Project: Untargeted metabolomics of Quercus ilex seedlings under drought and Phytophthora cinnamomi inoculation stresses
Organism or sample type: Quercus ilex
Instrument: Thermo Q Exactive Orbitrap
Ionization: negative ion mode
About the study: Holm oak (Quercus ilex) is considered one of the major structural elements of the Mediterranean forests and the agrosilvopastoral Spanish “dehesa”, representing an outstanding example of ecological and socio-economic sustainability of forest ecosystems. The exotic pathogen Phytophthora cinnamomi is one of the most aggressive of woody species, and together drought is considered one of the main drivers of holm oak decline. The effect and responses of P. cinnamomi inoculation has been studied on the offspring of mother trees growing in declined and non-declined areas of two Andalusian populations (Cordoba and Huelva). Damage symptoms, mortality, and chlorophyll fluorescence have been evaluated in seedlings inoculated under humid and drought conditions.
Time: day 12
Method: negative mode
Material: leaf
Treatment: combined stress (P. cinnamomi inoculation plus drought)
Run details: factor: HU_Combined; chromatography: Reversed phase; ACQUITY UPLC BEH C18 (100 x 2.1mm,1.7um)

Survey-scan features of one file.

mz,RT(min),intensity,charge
576.261,9.58,7.8e5,1
89.024,9.59,1.3e6,-
313.238,9.60,1.9e6,1
250.964,9.60,9.3e5,-
221.155,9.61,2.0e6,1
91.004,9.63,3.8e6,-
98.939,9.65,1.2e6,-
298.156,9.65,1.2e6,1
131.944,9.65,2.2e6,-
144.924,9.66,2.8e6,-
99.926,9.66,1.1e6,-
91.004,9.66,3.3e6,-
78.959,9.66,2.0e6,-
115.921,9.67,6.3e6,-
269.131,9.67,2.0e6,1
429.187,9.68,4.0e6,1
226.978,9.68,2.6e6,-
275.202,9.68,1.7e6,1
497.175,9.69,1.3e6,1
391.189,9.69,9.4e5,1
413.171,9.70,8.6e5,1
423.170,9.70,7.9e5,-
102.957,9.70,1.4e6,-
78.959,9.71,2.0e6,-
78.959,9.74,1.8e6,-
416.374,9.74,9.5e5,1
113.025,9.75,8.7e5,-
91.004,9.75,3.5e6,-
112.982,9.75,3.1e6,-
250.145,9.78,6.8e6,1
78.959,9.78,2.0e6,-
91.004,9.78,3.0e6,-
131.944,9.80,2.3e6,-
315.254,9.80,1.4e6,1
91.004,9.82,3.9e6,-
144.923,9.82,3.6e6,-
365.140,9.85,1.3e6,-
91.004,9.86,3.2e6,-
115.921,9.86,6.4e6,-
271.228,9.88,7.7e5,1
